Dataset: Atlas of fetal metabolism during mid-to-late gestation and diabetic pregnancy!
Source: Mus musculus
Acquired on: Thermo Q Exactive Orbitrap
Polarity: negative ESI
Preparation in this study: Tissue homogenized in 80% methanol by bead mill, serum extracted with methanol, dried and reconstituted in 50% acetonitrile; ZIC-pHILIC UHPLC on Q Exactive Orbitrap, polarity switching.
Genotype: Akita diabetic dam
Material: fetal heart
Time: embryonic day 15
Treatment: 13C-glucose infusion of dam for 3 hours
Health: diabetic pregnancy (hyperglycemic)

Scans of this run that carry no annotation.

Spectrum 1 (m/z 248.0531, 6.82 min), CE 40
#mz	Rel. Int.
59.0124	15
60.0157	5
71.0122	7
72.0157	5
79.9558	10
89.0231	17
90.0263	12
101.0229	25
102.0264	22
104.0330	5
119.0338	14
120.0368	14
122.0437	4
166.0532	79
168.0488	8
184.0007	3
196.0637	100
198.0583	12

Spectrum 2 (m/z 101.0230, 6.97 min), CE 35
#mz	Rel. Int.
50.7914	10
53.5673	9
56.1328	10
57.0332	65
59.0124	100
59.0236	33
62.4510	11
64.2636	10
74.3540	12
97.2834	11

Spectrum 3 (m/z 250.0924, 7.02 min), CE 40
#mz	Rel. Int.
59.0125	7
66.0334	3
68.0491	100
71.0123	6
73.0280	14
81.0330	2
84.0440	3
86.0596	2
88.0390	26
89.0229	5
92.0491	8
98.0597	4
101.0229	3
109.0283	5
110.0596	15
130.0494	74

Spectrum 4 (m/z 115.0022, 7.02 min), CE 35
#mz	Rel. Int.
68.9942	3
71.0124	100
71.0487	4
115.0022	8

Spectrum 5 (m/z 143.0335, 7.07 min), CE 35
#mz	Rel. Int.
56.9944	34
59.0125	7
71.0124	100
83.0486	18
87.0072	31
99.0072	7
101.0593	27
115.0023	61
119.9420	6
140.8155	6

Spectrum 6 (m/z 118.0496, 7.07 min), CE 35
#mz	Rel. Int.
72.0076	88
74.0233	100
118.0495	36

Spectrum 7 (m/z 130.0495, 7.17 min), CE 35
#mz	Rel. Int.
59.8986	46
70.0559	61
88.0387	100
90.0433	81

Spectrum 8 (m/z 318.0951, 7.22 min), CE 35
#mz	Rel. Int.
60.9917	24
78.9575	48
96.9681	9
122.9837	4
124.9994	35
152.9945	24
167.0101	4
171.0050	100
181.0258	5
182.0574	11
197.0208	25
226.0476	9
256.0948	3

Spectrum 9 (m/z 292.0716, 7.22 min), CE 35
#mz	Rel. Int.
70.0283	2
78.9575	18
101.0227	7
152.9944	15
168.0417	40
171.0052	4
172.0602	18
242.0789	100

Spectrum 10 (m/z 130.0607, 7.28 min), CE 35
#mz	Rel. Int.
57.0331	2
59.0124	2
71.0124	10
72.0157	2
73.0280	6
74.0232	4
85.0279	21
87.0438	9
87.0548	7
88.0389	62
89.0194	3
89.0422	100
113.0231	9

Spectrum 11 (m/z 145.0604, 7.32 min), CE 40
#mz	Rel. Int.
56.9807	5
57.0332	16
59.0123	22
71.0124	11
72.9919	7
75.0072	8
85.0280	54
87.0072	100
103.0386	10
129.0178	20
129.0563	24
130.0402	13

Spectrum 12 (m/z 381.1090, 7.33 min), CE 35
#mz	Rel. Int.
79.9558	4
124.0059	100
317.0999	4

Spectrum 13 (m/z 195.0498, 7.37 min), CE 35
#mz	Rel. Int.
57.0332	2
59.0124	10
71.0124	9
72.9917	7
75.0073	100
85.0280	4
87.0072	13
89.0230	15
99.0072	6
101.0230	2
111.0073	3
129.0178	32
141.0177	2
159.0284	5
177.0391	25
195.0498	71

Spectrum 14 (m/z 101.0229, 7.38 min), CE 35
#mz	Rel. Int.
57.0331	70
59.0125	100
59.0238	29
59.0487	28

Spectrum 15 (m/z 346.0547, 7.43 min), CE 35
#mz	Rel. Int.
78.9575	100
96.9680	35
134.0457	15
138.9790	3
150.9787	5
346.0553	3

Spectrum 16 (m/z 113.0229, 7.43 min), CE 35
#mz	Rel. Int.
59.0123	5
68.9944	12
71.0124	100
71.0486	9
71.0852	4
86.0313	11
87.0345	8
89.9469	4

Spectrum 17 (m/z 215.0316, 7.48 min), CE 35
#mz	Rel. Int.
71.0123	31
89.0229	37
127.0745	54
136.8883	30
171.0184	100
171.1007	52

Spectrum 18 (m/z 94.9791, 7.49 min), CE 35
#mz	Rel. Int.
76.9685	100
94.9791	79

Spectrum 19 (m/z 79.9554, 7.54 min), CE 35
#mz	Rel. Int.
61.0806	1
79.9559	100

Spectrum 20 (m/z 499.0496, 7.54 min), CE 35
#mz	Rel. Int.
124.0059	100

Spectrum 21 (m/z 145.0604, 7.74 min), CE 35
#mz	Rel. Int.
58.0283	4
71.0123	4
72.0075	5
72.9918	2
74.0233	10
82.0283	5
84.0439	20
86.0233	3
97.0392	3
98.0231	4
99.0549	3
101.0706	13
107.0235	5
109.0393	22
125.0341	18
127.0498	89
128.0338	41
145.0604	100

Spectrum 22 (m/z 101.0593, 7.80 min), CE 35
#mz	Rel. Int.
54.9144	9
57.0331	64
59.0124	100
59.0236	24

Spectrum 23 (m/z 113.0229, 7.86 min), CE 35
#mz	Rel. Int.
59.0124	5
68.9942	17
71.0124	100
71.0487	16

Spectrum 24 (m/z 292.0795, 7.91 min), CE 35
#mz	Rel. Int.
79.9557	7
80.9637	8
124.0058	5
137.0093	4
168.0233	100

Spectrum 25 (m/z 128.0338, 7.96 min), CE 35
#mz	Rel. Int.
62.9183	1
66.0334	1
79.9557	1
82.0285	2
84.0440	1
128.0338	100

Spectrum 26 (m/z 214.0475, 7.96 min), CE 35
#mz	Rel. Int.
78.9576	63
140.0103	100
152.9945	24
171.0049	3
214.0477	39

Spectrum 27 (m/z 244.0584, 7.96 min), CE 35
#mz	Rel. Int.
60.9917	57
78.9576	100
95.9603	29
96.9681	68
122.9838	25
138.9784	3
152.0105	19

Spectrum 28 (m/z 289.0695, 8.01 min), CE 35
#mz	Rel. Int.
79.9557	15
80.9637	19
81.9515	3
82.9594	3
124.0058	9
136.0059	5
137.0091	3
166.0165	100
167.0199	14
168.0121	13
168.0236	95
169.0144	12

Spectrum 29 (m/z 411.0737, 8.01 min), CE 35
#mz	Rel. Int.
79.9554	3
80.9638	3
124.0060	3
166.0166	100

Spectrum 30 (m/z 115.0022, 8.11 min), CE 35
#mz	Rel. Int.
60.9917	56
64.9995	6
71.0490	6
72.9682	18
73.0280	100
74.9921	7
77.8843	7
99.0073	12

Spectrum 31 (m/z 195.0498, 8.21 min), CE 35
#mz	Rel. Int.
59.0123	6
68.9966	3
71.0124	10
72.9916	7
75.0073	100
85.0281	8
87.0072	14
89.0229	9
99.0072	19
111.0072	4
129.0178	53
159.0285	20
177.0388	5
195.0498	70

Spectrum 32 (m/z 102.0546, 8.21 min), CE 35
#mz	Rel. Int.
73.0279	2
74.9296	1
80.1067	1
102.0545	100

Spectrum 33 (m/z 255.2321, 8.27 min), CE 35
#mz	Rel. Int.
245.2863	1
255.2320	100

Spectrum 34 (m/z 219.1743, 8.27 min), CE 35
#mz	Rel. Int.
219.0947	1
219.1387	1
219.1745	100
219.2201	1
219.2662	1

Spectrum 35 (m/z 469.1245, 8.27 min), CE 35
#mz	Rel. Int.
80.9636	2
124.0061	3
166.0166	100
286.0602	4

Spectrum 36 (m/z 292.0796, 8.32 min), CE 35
#mz	Rel. Int.
79.9557	6
80.9637	8
124.0061	5
137.0091	4
168.0233	100

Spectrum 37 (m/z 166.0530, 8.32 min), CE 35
#mz	Rel. Int.
79.9558	39
80.9637	6
122.0231	3
122.0315	1
124.0058	19
136.0060	1
149.0013	1
166.0529	100

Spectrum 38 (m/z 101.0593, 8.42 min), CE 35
#mz	Rel. Int.
57.0331	56
59.0124	100
59.0237	25
59.0488	18

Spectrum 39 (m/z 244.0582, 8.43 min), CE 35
#mz	Rel. Int.
60.9917	63
78.9575	100
95.9603	29
96.9681	73
122.9838	25
138.9786	3
152.0104	20

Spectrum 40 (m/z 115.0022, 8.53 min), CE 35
#mz	Rel. Int.
59.0123	4
68.9943	13
71.0124	100
71.0487	9
78.8791	4
87.0074	7
115.0023	6

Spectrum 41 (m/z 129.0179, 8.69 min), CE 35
#mz	Rel. Int.
50.8943	11
57.0330	12
59.0122	22
69.0328	17
85.0280	13
86.0313	16
87.0436	100
87.8659	14
88.0387	17
89.0423	22
96.1217	13
100.1158	15
116.9866	14

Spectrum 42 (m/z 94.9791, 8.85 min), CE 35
#mz	Rel. Int.
76.9685	100
94.9791	80

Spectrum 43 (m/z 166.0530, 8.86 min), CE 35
#mz	Rel. Int.
79.9558	33
80.9636	3
122.0234	9
166.0529	100

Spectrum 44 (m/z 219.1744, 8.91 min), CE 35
#mz	Rel. Int.
78.9575	1
104.0337	1
219.1743	100

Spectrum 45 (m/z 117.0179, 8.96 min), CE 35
#mz	Rel. Int.
60.9916	6
72.9683	2
73.0280	100
99.0073	9
117.0178	25

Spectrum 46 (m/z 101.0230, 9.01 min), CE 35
#mz	Rel. Int.
56.9944	100
57.0331	5
60.9265	2
60.9917	58
71.0124	2
73.0281	2
83.0127	3
99.0414	4
101.0229	31

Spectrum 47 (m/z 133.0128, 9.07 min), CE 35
#mz	Rel. Int.
71.0124	44
72.9916	9
89.0229	7
115.0022	100
133.0128	40

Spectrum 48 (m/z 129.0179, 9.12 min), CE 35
#mz	Rel. Int.
57.0332	14
58.9924	100
59.0125	3
67.0174	35
68.9942	95
71.0126	3
83.0122	7
85.0280	14
85.0643	3
111.0074	9
129.0177	5

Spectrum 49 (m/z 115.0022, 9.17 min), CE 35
#mz	Rel. Int.
59.0124	6
59.9169	3
68.9943	7
71.0124	100
71.0487	6
73.9779	2
87.0552	2
115.0023	11

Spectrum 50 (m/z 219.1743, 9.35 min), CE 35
#mz	Rel. Int.
219.0956	1
219.1395	2
219.1745	100
219.2201	1
219.2662	1

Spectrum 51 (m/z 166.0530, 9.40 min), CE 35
#mz	Rel. Int.
79.9558	32
80.9636	4
121.0279	1
122.0313	7
166.0529	100

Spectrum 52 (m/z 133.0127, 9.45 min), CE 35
#mz	Rel. Int.
71.0124	42
72.9917	10
89.0228	7
115.0023	100
133.0128	37

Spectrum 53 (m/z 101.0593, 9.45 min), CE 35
#mz	Rel. Int.
57.0331	61
59.0124	100
59.0238	21
59.0488	14

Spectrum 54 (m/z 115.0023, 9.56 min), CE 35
#mz	Rel. Int.
68.9945	4
71.0124	100
71.0489	4
115.0021	13

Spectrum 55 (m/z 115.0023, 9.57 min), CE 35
#mz	Rel. Int.
60.9916	100
71.0487	7
72.9681	31
73.0280	85
89.9400	9
99.9240	16
111.8679	8

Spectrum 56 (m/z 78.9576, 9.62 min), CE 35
#mz	Rel. Int.
78.9364	1
78.9576	100

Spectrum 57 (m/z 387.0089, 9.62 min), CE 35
#mz	Rel. Int.
78.9575	15
96.9681	100
138.9787	4
199.0000	11
289.0322	9

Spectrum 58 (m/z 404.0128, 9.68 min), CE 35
#mz	Rel. Int.
78.9576	2
79.9557	5
106.9793	4
124.0059	100
152.0009	90
158.9240	3
195.9909	13

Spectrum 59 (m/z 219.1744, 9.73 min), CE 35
#mz	Rel. Int.
219.0798	1
219.1299	1
219.1746	100
219.2091	1
219.2577	1

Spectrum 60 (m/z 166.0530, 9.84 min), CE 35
#mz	Rel. Int.
79.9558	33
80.9637	3
122.0312	1
166.0529	100

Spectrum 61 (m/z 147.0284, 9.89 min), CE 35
#mz	Rel. Int.
52.9632	21
59.0124	67
67.8804	26
75.0071	45
85.0280	63
87.0073	82
129.0181	41
143.8213	25
147.0283	100

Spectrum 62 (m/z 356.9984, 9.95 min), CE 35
#mz	Rel. Int.
78.9575	21
96.9681	100
138.9786	7
168.9892	6
199.0001	7
259.0215	15

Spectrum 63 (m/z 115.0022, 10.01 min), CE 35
#mz	Rel. Int.
59.0124	10
68.9944	17
71.0124	100
71.0489	24
115.0024	12

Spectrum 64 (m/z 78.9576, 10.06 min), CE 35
#mz	Rel. Int.
62.9627	1
78.9576	100

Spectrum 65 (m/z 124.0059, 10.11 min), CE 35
#mz	Rel. Int.
63.9380	4
79.9559	39
124.0059	100

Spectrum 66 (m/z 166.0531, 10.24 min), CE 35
#mz	Rel. Int.
79.9558	31
80.9637	3
166.0529	100

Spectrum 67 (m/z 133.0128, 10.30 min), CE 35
#mz	Rel. Int.
59.0123	2
71.0124	40
72.9915	8
89.0228	9
90.9699	10
103.0023	3
115.0023	100
133.0126	39

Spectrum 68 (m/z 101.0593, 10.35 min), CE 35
#mz	Rel. Int.
56.2091	11
57.0332	75
59.0124	100
59.0236	27
74.3365	12

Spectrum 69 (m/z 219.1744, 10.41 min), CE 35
#mz	Rel. Int.
219.0792	1
219.1032	1
219.1745	100
219.2187	1
219.2590	1

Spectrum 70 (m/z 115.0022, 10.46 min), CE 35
#mz	Rel. Int.
66.0560	5
68.9942	16
71.0124	100
71.0489	13
80.9269	6
115.0021	14

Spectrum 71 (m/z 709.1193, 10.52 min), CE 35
#mz	Rel. Int.
74.0231	12
86.0232	7
96.9586	75
128.0338	74
143.0446	90
146.0444	11
160.0060	41
175.0168	7
177.0329	17
179.0446	33
185.0550	7
197.0557	11
210.0874	39
254.0775	54
272.0882	83
288.0644	12
304.0606	11
306.0755	100

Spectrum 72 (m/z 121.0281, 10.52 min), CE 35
#mz	Rel. Int.
93.0330	11
94.9915	28
121.0281	100

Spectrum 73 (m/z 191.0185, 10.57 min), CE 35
#mz	Rel. Int.
53.0383	3
57.0330	6
71.0123	7
75.0072	4
77.0144	3
78.9574	3
85.0281	35
87.0073	91
97.0507	3
107.9428	3
111.0074	100
111.0385	3
117.8943	3
120.1009	3
129.0179	10
191.0187	6

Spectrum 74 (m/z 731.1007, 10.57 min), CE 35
#mz	Rel. Int.
96.9587	7
128.0339	18
143.0447	25
160.0064	9
167.0435	7
179.0450	8
210.0876	10
219.0387	5
236.0645	32
250.0801	6
254.0781	11
272.0886	26
294.0708	34
306.0763	29
326.0424	100
328.0578	83
360.0304	8
633.1141	5
